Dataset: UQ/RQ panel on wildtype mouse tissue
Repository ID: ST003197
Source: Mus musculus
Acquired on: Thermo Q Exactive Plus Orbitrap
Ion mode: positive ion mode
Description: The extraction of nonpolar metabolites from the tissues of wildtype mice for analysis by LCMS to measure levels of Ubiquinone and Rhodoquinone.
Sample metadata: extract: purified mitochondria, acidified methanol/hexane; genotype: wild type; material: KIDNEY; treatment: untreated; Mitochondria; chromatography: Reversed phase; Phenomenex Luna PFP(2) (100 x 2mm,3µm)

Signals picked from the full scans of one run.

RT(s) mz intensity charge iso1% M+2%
10 908.529 8.6e4 - - -
10 848.607 3.9e4 - - -
10 913.569 6.0e4 - - -
11 792.984 3.5e4 - - -
11 864.603 7.9e4 - - -
11 769.851 8.4e4 - - -
11 765.640 8.1e4 - - -
11 863.590 6.6e4 - - -
11 731.582 5.2e4 - - -
11 965.482 4.3e4 - - -
11 769.010 3.8e4 - - -
11 789.673 4.8e4 - - -
11 831.552 1.2e5 - - -
11 913.589 7.1e4 - - -
11 800.541 5.0e4 - - -
11 792.277 8.7e4 - - -
11 878.543 5.2e4 - - -
11 870.490 5.0e4 - - -
11 826.476 4.7e4 - - -
11 859.524 1.1e5 - - -
11 925.745 4.6e4 - - -
12 850.502 5.2e4 - - -
12 981.529 4.2e4 - - -
12 867.478 4.5e4 - - -
12 864.609 7.0e4 - - -
12 799.544 7.7e4 - - -
12 831.566 1.1e5 - - -
12 908.522 9.6e4 - - -
12 883.528 9.2e4 - - -
12 769.263 8.3e4 - - -
12 864.595 8.2e4 - - -
12 890.584 5.5e4 - - -
12 874.501 5.2e4 - - -
12 800.676 4.0e4 - - -
13 870.490 4.9e4 - - -
13 853.520 6.8e4 - - -
13 863.571 5.1e4 - - -
13 959.528 3.9e4 - - -
13 855.564 6.7e4 - - -
13 866.474 4.8e4 - - -
13 792.277 8.6e4 - - -
13 765.507 3.8e4 - - -
13 861.546 4.8e4 - - -
14 800.545 4.4e4 - - -
14 769.009 3.8e4 - - -
14 944.490 4.5e4 - - -
14 831.555 1.3e5 - - -
14 878.546 4.3e4 - - -
14 891.465 3.6e4 - - -
14 913.569 5.3e4 - - -
14 867.478 4.4e4 - - -
14 769.851 8.3e4 - - -
15 796.022 3.7e4 - - -
15 913.592 6.5e4 - - -
15 855.573 6.5e4 - - -
15 788.023 5.2e4 - - -
15 826.478 4.1e4 - - -
15 859.537 1.2e5 - - -
15 842.591 5.1e4 - - -
15 792.984 3.5e4 - - -
15 870.487 5.1e4 - - -
15 826.467 4.8e4 - - -
15 773.569 4.1e4 - - -
15 749.531 5.8e4 - - -
15 965.488 4.2e4 - - -
15 861.549 3.7e4 - - -
15 860.515 6.7e4 - - -
16 824.462 7.8e4 - - -
16 866.474 5.5e4 - - -
16 769.010 4.0e4 - - -
16 859.524 1.3e5 - - -
16 890.584 5.5e4 - - -
16 793.281 3.6e4 - - -
16 863.589 7.1e4 - - -
16 803.537 4.3e4 - - -
16 853.506 8.1e4 - - -
17 882.478 8.3e4 - - -
17 731.587 7.1e4 - - -
17 769.263 8.1e4 - - -
17 950.540 3.9e4 - - -
17 804.042 3.6e4 - - -
17 765.640 7.4e4 - - -
17 739.552 5.3e4 - - -
17 931.535 4.4e4 - - -
17 789.672 3.7e4 - - -
18 704.572 5.4e4 - - -
18 769.010 3.9e4 - - -
18 914.577 3.6e4 - - -
18 764.614 1.5e5 - - -
18 792.277 8.1e4 - - -
18 865.591 5.4e4 - - -
18 890.455 5.2e4 - - -
18 788.027 4.8e4 - - -
18 793.838 4.6e4 - - -
18 753.555 4.7e4 - - -
18 749.527 6.3e4 - - -
18 913.580 6.2e4 - - -
18 866.459 6.1e4 - - -
18 881.598 7.9e4 - - -
18 878.546 5.6e4 - - -
18 846.500 3.6e4 - - -
19 913.589 6.1e4 - - -
19 908.531 9.0e4 - - -
19 793.280 4.6e4 - - -
19 981.529 3.5e4 - - -
19 907.620 1.1e5 - - -
19 877.547 7.3e4 - - -
19 867.477 4.6e4 - - -
19 891.467 3.9e4 - - -
19 789.671 4.5e4 - - -
20 792.277 7.5e4 - - -
20 704.582 7.4e4 - - -
20 850.500 4.9e4 - - -
20 765.618 7.1e4 - - -
20 882.479 6.7e4 - - -
20 913.569 6.5e4 - - -
20 764.614 1.6e5 - - -
20 831.558 1.3e5 - - -
20 862.584 3.7e4 - - -
20 731.599 5.7e4 - - -
20 859.524 9.9e4 - - -
21 805.557 7.5e4 - - -
21 863.587 6.9e4 - - -
21 931.540 5.3e4 - - -
21 789.671 4.0e4 - - -
21 874.501 4.3e4 1 67 -
21 765.618 7.5e4 - - -
21 883.514 7.7e4 - - -
21 663.452 3.9e4 - - -
22 824.467 8.8e4 - - -
22 882.472 6.3e4 - - -
22 908.519 8.0e4 - - -
22 803.543 4.1e4 - - -
22 850.506 4.6e4 - - -
22 950.544 3.8e4 - - -
22 859.539 9.4e4 - - -
22 981.529 3.6e4 - - -
22 765.638 8.9e4 - - -
22 731.592 6.3e4 - - -
22 860.525 5.9e4 - - -
22 958.524 6.2e4 - - -
22 913.589 5.9e4 - - -
22 853.512 8.4e4 - - -
22 891.469 3.9e4 - - -
23 949.514 4.0e4 - - -
23 883.528 7.9e4 - - -
23 882.479 6.5e4 - - -
23 877.547 7.4e4 - - -
23 800.541 6.2e4 - - -
23 870.487 4.7e4 - - -
23 800.044 3.8e4 - - -
23 845.549 3.8e4 - - -
23 826.478 4.5e4 - - -
23 914.578 4.3e4 - - -
23 908.521 8.4e4 - - -
24 890.456 4.7e4 - - -
24 874.497 5.3e4 - - -
24 886.537 7.4e4 - - -
24 859.526 9.0e4 - - -
24 944.490 4.4e4 - - -
25 731.585 6.3e4 - - -
25 870.485 4.2e4 - - -
25 850.499 4.3e4 - - -
25 903.567 5.5e4 - - -
25 866.471 5.1e4 - - -
25 802.555 3.7e4 - - -
25 927.747 6.4e4 - - -
25 860.516 5.9e4 - - -
25 950.532 4.0e4 - - -
25 890.453 3.7e4 - - -
25 866.456 5.9e4 - - -
25 764.506 5.4e4 - - -
26 908.514 8.3e4 - - -
26 769.009 3.8e4 - - -
26 882.501 5.0e4 - - -
26 765.618 7.2e4 - - -
26 863.573 6.3e4 - - -
26 808.032 3.5e4 - - -
26 931.591 4.0e4 - - -
26 798.533 1.5e5 - - -
26 910.558 1.0e5 - - -
26 687.430 5.3e4 - - -
26 824.475 6.1e4 - - -
26 823.475 6.0e4 - - -
27 741.530 8.4e4 - - -
27 878.564 5.7e4 - - -
27 942.486 4.7e4 - - -
27 912.740 4.5e4 - - -
27 743.561 7.1e4 - - -
27 621.391 3.8e4 - - -
27 731.590 1.0e5 - - -
27 757.554 7.6e4 - - -
27 890.582 6.5e4 - - -
27 665.423 6.0e4 - - -
27 862.610 5.4e4 - - -
27 749.535 6.0e4 - - -
27 643.401 5.4e4 - - -
27 665.914 4.8e4 - - -
27 834.245 4.1e4 - - -
27 761.735 3.9e4 - - -
27 912.579 1.4e5 - - -
27 857.548 8.7e4 - - -
27 768.927 9.5e4 - - -
28 910.542 7.4e4 - - -
28 802.569 4.9e4 - - -
28 930.596 7.6e4 - - -
28 908.557 5.6e4 - - -
28 838.612 1.4e5 - - -
28 863.584 4.9e4 - - -
28 705.581 3.9e4 - - -
28 701.539 3.8e4 - - -
28 706.545 7.2e4 - - -
28 849.616 6.5e4 - - -
28 853.536 5.1e4 - - -
28 735.710 4.1e4 - - -
28 951.762 6.7e4 - - -
28 974.764 4.8e4 - - -
28 636.543 4.4e4 - - -
28 743.554 8.6e4 - - -
28 875.733 1.2e5 - - -
28 858.730 1.1e5 1 51 -
28 741.524 9.1e4 - - -
28 884.745 6.9e4 - - -
28 839.631 5.6e4 - - -
28 948.749 4.9e4 - - -
28 678.471 4.0e4 - - -
28 832.719 3.9e4 - - -
28 831.700 3.7e4 - - -
29 856.564 1.4e5 - - -
29 733.561 1.3e5 - - -
29 912.741 7.6e4 - - -
29 860.608 6.2e4 - - -
29 922.718 5.6e4 - - -
29 858.589 4.2e4 - - -
29 886.561 4.1e4 - - -
29 621.894 4.0e4 - - -
29 621.384 3.9e4 - - -
29 737.585 1.5e5 - - -
29 797.598 1.4e5 - - -
29 749.530 1.0e5 - - -
29 886.728 8.3e4 - - -
29 672.525 4.5e4 - - -
29 805.557 1.4e5 - - -
29 950.759 1.1e5 - - -
29 704.580 1.1e5 - - -
29 848.614 1.0e5 - - -
29 799.665 1.0e5 1 56 -
29 775.549 1.0e5 - - -
29 792.983 9.2e4 - - -
29 974.753 7.0e4 - - -
29 976.771 7.0e4 - - -
29 948.742 5.6e4 - - -
29 817.721 4.3e4 - - -
29 644.500 4.2e4 - - -
29 928.768 6.5e4 - - -
29 833.721 5.3e4 - - -
29 652.415 4.9e4 - - -
29 913.741 4.8e4 - - -
29 925.743 1.0e5 - - -
29 855.566 9.3e4 - - -
29 952.770 6.9e4 - - -
29 887.729 5.5e4 - - -
29 687.426 5.1e4 - - -
29 634.449 4.4e4 - - -
29 768.927 8.7e4 - - -
29 859.547 4.9e4 - - -
29 989.659 1.4e5 1 58 -
29 635.539 8.4e4 - - -
29 608.387 6.4e4 - - -
29 862.613 6.3e4 - - -
29 620.433 5.9e4 - - -
29 831.708 4.3e4 - - -
29 747.579 1.1e5 - - -
30 842.593 5.3e4 - - -
30 883.532 6.6e4 - - -
30 877.541 5.0e4 - - -
30 800.534 4.3e4 - - -
30 731.586 9.0e4 - - -
30 853.525 6.4e4 - - -
30 886.540 5.8e4 - - -
30 925.513 4.7e4 - - -
30 869.482 7.9e4 - - -
30 704.574 7.0e4 - - -
30 934.521 6.0e4 - - -
30 893.518 5.9e4 - - -
30 957.511 4.8e4 - - -
30 824.477 4.4e4 - - -
30 878.562 4.3e4 - - -
30 858.508 9.5e4 - - -
30 913.570 5.1e4 - - -
30 860.519 4.6e4 - - -
30 841.588 5.2e4 - - -
30 832.239 3.6e4 - - -
31 720.292 8.4e4 1 51 -
31 646.873 3.7e4 - - -
31 997.668 1.4e5 - - -
31 698.315 6.8e4 - - -
31 798.548 4.8e4 - - -
31 988.637 4.8e4 - - -
31 742.271 1.1e5 1 41 -
31 781.291 5.9e4 - - -
31 999.003 4.8e4 - - -
31 962.623 4.7e4 - - -
31 887.941 4.7e4 - - -
31 793.190 3.9e4 - - -
31 608.233 1.4e5 2 39 -
31 953.901 1.4e5 1 58 -
31 982.658 1.3e5 1 67 38
31 872.962 1.3e5 2 76 -
31 636.329 1.0e5 1 47 -
31 727.285 9.8e4 2 75 -
31 991.338 9.5e4 1 39 -
31 737.569 9.4e4 - - -
31 957.641 9.2e4 1 63 -
31 957.386 8.3e4 - - -
31 845.347 8.2e4 2 99 -
31 753.905 8.1e4 2 77 -
31 767.224 7.1e4 - - -
31 607.242 7.0e4 2 71 -
31 871.962 5.2e4 - - -
31 853.325 4.8e4 - - -
31 732.327 3.8e4 - - -
31 726.290 3.8e4 - - -
31 742.766 3.6e4 2 125 -
31 634.859 1.4e5 2 66 -
31 992.011 9.2e4 1 59 -
31 964.391 9.2e4 2 67 -
31 846.332 8.9e4 2 60 -
31 624.209 6.7e4 2 73 -
31 737.786 6.6e4 - - -
31 618.238 6.4e4 2 69 -
31 715.561 6.3e4 - - -
31 879.951 6.2e4 2 79 -
31 882.963 5.3e4 1 84 -
31 964.632 4.4e4 - - -
31 777.217 4.1e4 - - -
31 997.371 5.2e4 - - -
31 990.654 4.4e4 - - -
31 854.577 7.5e4 - - -
31 775.230 6.4e4 - - -
32 754.538 6.9e4 - - -
32 791.209 6.3e4 - - -
32 768.180 5.2e4 - - -
32 792.196 4.1e4 - - -
32 925.742 3.7e4 - - -
32 860.520 4.4e4 - - -
32 859.531 7.8e4 - - -
32 841.582 6.3e4 - - -
32 903.571 4.2e4 - - -
32 706.542 4.1e4 - - -
32 824.479 3.8e4 - - -
32 877.549 5.2e4 1 81 -
32 793.837 4.7e4 - - -
32 853.527 4.5e4 - - -
32 738.540 6.2e4 - - -
32 825.476 3.8e4 - - -
32 902.567 8.1e4 - - -
33 789.551 5.8e4 - - -
33 890.602 5.4e4 - - -
33 931.594 3.7e4 - - -
33 764.506 3.7e4 - - -
33 907.614 1.0e5 - - -
33 926.538 4.0e4 - - -
33 788.668 4.0e4 - - -
33 908.537 3.9e4 - - -
34 834.262 3.6e4 - - -
35 764.502 4.3e4 - - -
35 854.573 3.9e4 - - -
35 935.531 4.7e4 - - -
35 950.528 3.8e4 1 53 -
36 902.586 6.5e4 1 59 -
36 890.457 4.5e4 1 65 -
36 942.481 7.0e4 - - -
36 931.519 6.5e4 - - -
36 866.454 6.3e4 - - -
36 878.508 4.9e4 - - -
36 981.529 3.9e4 - - -
36 934.530 9.4e4 - - -
36 861.551 4.8e4 - - -
36 870.490 4.0e4 - - -
36 941.484 1.2e5 - - -
36 850.493 6.2e4 - - -
36 965.486 4.6e4 - - -
37 957.524 1.1e5 - - -
37 908.538 8.6e4 - - -
37 883.523 7.9e4 - - -
37 943.487 5.8e4 1 82 -
37 950.537 3.5e4 - - -
37 788.546 1.6e5 - - -
37 860.519 6.9e4 - - -
37 894.523 4.3e4 - - -
37 800.539 4.4e4 - - -
37 867.457 4.3e4 - - -
37 822.471 1.5e5 - - -
37 859.539 1.0e5 - - -
37 874.502 4.2e4 - - -
37 743.549 4.2e4 - - -
37 839.537 9.2e4 - - -
37 803.549 3.6e4 - - -
38 725.528 7.8e4 - - -
